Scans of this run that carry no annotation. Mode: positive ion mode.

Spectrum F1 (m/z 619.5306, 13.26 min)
1. (123.1117,204)
2. (124.1178,125)
3. (137.1234,141)
4. (165.1619,141)
5. (171.0163,145)
6. (189.1624,145)
7. (220.1853,118)
8. (235.2116,149)
9. (241.2121,133)
10. (246.1548,114)
11. (265.2552,141)
12. (299.2606,121)
13. (307.2634,133)
14. (337.1664,125)
15. (337.2688,388)
16. (339.2916,310)
17. (412.3616,133)
18. (417.4159,118)
19. (447.3201,118)
20. (504.4124,118)
21. (527.4863,172)
22. (545.5006,153)
23. (546.0502,125)
24. (571.3412,118)
25. (571.5106,681)
26. (573.5157,255)
27. (574.5312,168)
28. (601.5148,274)
29. (602.5094,125)
30. (616.1273,145)
31. (616.4276,133)
32. (616.5326,353)
33. (617.4088,168)
34. (617.4869,353)
35. (617.5472,623)
36. (619.5361,999)

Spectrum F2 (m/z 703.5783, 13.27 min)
1. (81.0655,40)
2. (124.9987,59)
3. (184.0408,46)
4. (184.0728,999)
5. (185.0844,70)
6. (700.4815,45)
7. (701.5502,111)
8. (703.5704,264)

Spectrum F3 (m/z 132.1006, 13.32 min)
1. (86.0930,999)
2. (87.0988,93)
3. (87.9988,116)
4. (115.9634,66)
5. (117.9597,112)
6. (120.0301,177)
7. (121.9587,100)
8. (132.0986,289)

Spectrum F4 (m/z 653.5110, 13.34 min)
1. (85.0446,39)
2. (116.0706,34)
3. (123.0367,35)
4. (127.1105,33)
5. (142.1301,46)
6. (151.9812,31)
7. (152.0830,33)
8. (165.1652,48)
9. (176.1179,38)
10. (184.1113,39)
11. (189.1248,51)
12. (201.1457,33)
13. (221.1193,31)
14. (230.1922,36)
15. (241.1795,31)
16. (252.2424,33)
17. (259.2033,44)
18. (273.1863,36)
19. (280.2700,42)
20. (281.2192,31)
21. (285.1815,36)
22. (294.2510,46)
23. (306.2082,42)
24. (329.2685,39)
25. (343.2140,66)
26. (347.2436,38)
27. (348.2653,66)
28. (358.2435,68)
29. (416.2899,33)
30. (545.8051,52)
31. (607.4851,35)
32. (622.8676,47)
33. (650.4854,108)
34. (651.4941,234)
35. (651.9175,33)
36. (653.5143,999)

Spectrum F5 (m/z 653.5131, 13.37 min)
1. (121.0980,17)
2. (123.1168,16)
3. (125.0581,17)
4. (137.0564,19)
5. (160.0447,23)
6. (167.0895,17)
7. (179.1724,20)
8. (194.1300,17)
9. (204.0135,16)
10. (221.2291,19)
11. (233.1505,18)
12. (261.1790,23)
13. (264.2377,16)
14. (277.1862,24)
15. (289.1721,27)
16. (303.2795,16)
17. (308.2694,31)
18. (309.2726,38)
19. (312.2707,22)
20. (318.2108,31)
21. (327.2709,19)
22. (346.2526,102)
23. (347.2499,64)
24. (416.1219,19)
25. (450.8764,17)
26. (583.4438,16)
27. (600.9113,22)
28. (601.5584,20)
29. (615.5269,17)
30. (625.4608,19)
31. (638.5316,37)
32. (650.4832,59)
33. (651.3976,23)
34. (651.4908,292)
35. (651.5942,30)
36. (653.5123,999)

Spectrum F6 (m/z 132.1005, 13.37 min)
1. (86.0944,842)
2. (88.0016,104)
3. (109.0183,179)
4. (121.9626,60)
5. (132.1004,999)

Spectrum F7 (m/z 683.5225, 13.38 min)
1. (82.0707,26)
2. (120.0790,24)
3. (176.1102,17)
4. (187.1159,37)
5. (215.1565,17)
6. (217.0527,16)
7. (226.0737,21)
8. (238.1076,20)
9. (243.2180,27)
10. (265.2525,15)
11. (275.2426,25)
12. (276.2279,15)
13. (278.1925,16)
14. (307.2151,16)
15. (307.2577,35)
16. (319.1913,39)
17. (329.3051,17)
18. (331.2712,15)
19. (348.2712,14)
20. (349.1642,17)
21. (376.2628,43)
22. (403.2828,19)
23. (429.3494,15)
24. (525.4227,17)
25. (536.4636,19)
26. (618.4098,20)
27. (645.5971,19)
28. (649.4683,15)
29. (651.3241,15)
30. (675.0826,15)
31. (677.7369,17)
32. (680.4753,69)
33. (680.5244,60)
34. (681.4919,70)
35. (681.5522,101)
36. (683.5236,999)

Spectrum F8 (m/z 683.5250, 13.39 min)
1. (117.0681,16)
2. (125.1205,16)
3. (149.1305,16)
4. (200.1214,14)
5. (201.1421,17)
6. (234.1594,17)
7. (247.1735,14)
8. (249.7996,16)
9. (278.2200,20)
10. (297.1631,16)
11. (300.2894,31)
12. (303.2995,14)
13. (311.2972,19)
14. (319.1834,25)
15. (326.2903,14)
16. (330.2512,14)
17. (333.2048,21)
18. (374.1507,18)
19. (376.2583,39)
20. (388.3244,14)
21. (470.2979,21)
22. (530.5019,17)
23. (546.4960,17)
24. (643.8939,19)
25. (650.5193,25)
26. (663.4612,17)
27. (677.5201,17)
28. (679.5427,28)
29. (680.4912,83)
30. (681.4232,14)
31. (681.5073,125)
32. (681.5574,40)
33. (681.5980,44)
34. (683.5218,999)

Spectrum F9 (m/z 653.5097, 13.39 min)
1. (83.0802,22)
2. (138.0600,30)
3. (145.1014,24)
4. (189.1308,26)
5. (194.1407,22)
6. (232.1480,25)
7. (234.1619,31)
8. (247.1754,31)
9. (273.1809,24)
10. (289.1902,25)
11. (290.7284,23)
12. (303.2300,27)
13. (328.2328,37)
14. (329.1801,34)
15. (329.2417,30)
16. (346.2465,210)
17. (347.2558,86)
18. (348.2668,46)
19. (358.3540,25)
20. (377.3534,28)
21. (531.4338,22)
22. (573.7595,24)
23. (587.5031,30)
24. (633.5344,29)
25. (650.4340,23)
26. (650.4783,46)
27. (651.4282,23)
28. (651.4993,549)
29. (653.5134,999)

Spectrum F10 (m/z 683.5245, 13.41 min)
1. (95.0803,26)
2. (143.0803,19)
3. (145.0507,16)
4. (169.0462,15)
5. (188.0209,16)
6. (201.1480,19)
7. (228.0766,21)
8. (248.0793,15)
9. (257.1094,16)
10. (263.1717,22)
11. (271.2747,17)
12. (289.2254,18)
13. (308.2751,30)
14. (319.1886,16)
15. (330.2002,16)
16. (333.2513,16)
17. (369.3052,19)
18. (376.2558,23)
19. (382.7706,21)
20. (396.2481,16)
21. (421.2490,20)
22. (465.3771,20)
23. (479.4288,17)
24. (591.5411,19)
25. (617.4905,16)
26. (630.5751,16)
27. (645.5344,17)
28. (666.4749,18)
29. (679.4540,30)
30. (679.5258,18)
31. (680.4871,106)
32. (680.5817,19)
33. (681.5408,62)
34. (681.7299,16)
35. (681.7749,27)
36. (683.5251,999)

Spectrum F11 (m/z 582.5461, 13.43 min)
1. (95.0821,57)
2. (135.1148,48)
3. (142.0935,32)
4. (151.1482,45)
5. (163.1475,68)
6. (171.1173,30)
7. (177.1622,40)
8. (179.1476,34)
9. (187.1068,46)
10. (192.1504,29)
11. (196.1315,44)
12. (252.2639,44)
13. (255.1811,35)
14. (264.2722,172)
15. (264.9772,34)
16. (265.2549,148)
17. (270.2808,59)
18. (282.2763,280)
19. (283.2445,37)
20. (283.2733,77)
21. (285.2177,38)
22. (300.2937,155)
23. (301.2932,76)
24. (318.2988,114)
25. (342.3100,37)
26. (355.3337,36)
27. (403.3324,35)
28. (482.4031,30)
29. (546.5270,54)
30. (547.5291,38)
31. (564.5373,286)
32. (565.5400,94)
33. (567.4789,49)
34. (580.4871,30)
35. (580.6141,64)
36. (582.5486,999)

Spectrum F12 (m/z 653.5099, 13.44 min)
1. (247.1694,38)
2. (346.2494,72)
3. (347.2554,42)
4. (348.2660,30)
5. (651.4963,712)
6. (653.5115,999)

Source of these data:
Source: Mus musculus
Instrument: maXis
Preparation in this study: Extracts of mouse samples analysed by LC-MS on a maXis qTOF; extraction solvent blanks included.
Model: MUP-uPA
Genotype: Iga knockout
Project: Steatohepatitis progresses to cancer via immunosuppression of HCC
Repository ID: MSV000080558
